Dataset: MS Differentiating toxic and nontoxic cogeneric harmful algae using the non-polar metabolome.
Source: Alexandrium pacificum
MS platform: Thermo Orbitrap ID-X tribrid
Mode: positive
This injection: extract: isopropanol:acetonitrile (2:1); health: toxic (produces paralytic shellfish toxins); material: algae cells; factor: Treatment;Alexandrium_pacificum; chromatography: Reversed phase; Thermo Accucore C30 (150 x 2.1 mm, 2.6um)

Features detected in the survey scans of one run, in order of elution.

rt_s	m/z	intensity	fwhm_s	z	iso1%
130	572.452	1.2e6	21	-	-
130	393.336	1.1e6	5	-	-
130	848.585	1.1e6	2	-	-
130	630.379	1.0e6	3	-	-
130	698.520	9.7e5	18	-	-
130	453.394	9.2e5	6	-	-
130	173.448	9.2e5	18	-	-
130	519.366	7.7e5	10	-	-
130	616.442	7.4e5	10	-	-
130	732.484	2.6e6	3	1	64
130	880.509	1.1e6	3	-	-
130	407.352	7.6e5	17	-	-
130	499.419	7.3e5	18	-	-
130	549.376	7.3e5	9	-	-
130	686.484	7.0e5	31	-	-
130	352.321	6.9e5	4	-	-
131	724.411	5.2e6	3	1	42
131	682.363	5.1e6	3	1	42
131	738.426	3.5e6	3	1	53
131	637.305	2.7e6	3	1	36
131	570.473	2.2e6	18	-	-
131	528.426	2.1e6	13	-	-
131	556.457	2.1e6	20	1	53
131	496.436	1.8e6	8	1	33
131	425.363	1.8e6	10	1	31
131	440.410	1.7e6	4	-	-
131	596.489	1.3e6	21	1	47
131	628.478	1.2e6	20	1	65
131	600.484	1.1e6	23	-	-
131	610.504	1.0e6	25	1	63
131	684.505	9.5e5	16	1	45
131	640.478	9.3e5	15	1	50
131	538.447	9.3e5	10	-	-
131	312.363	8.4e5	2	-	-
131	686.520	8.3e5	19	1	58
131	543.445	8.0e5	12	-	-
131	742.547	7.5e5	18	-	-
131	487.382	6.8e5	3	-	-
131	656.452	2.7e6	3	1	47
131	428.373	2.3e6	10	1	34
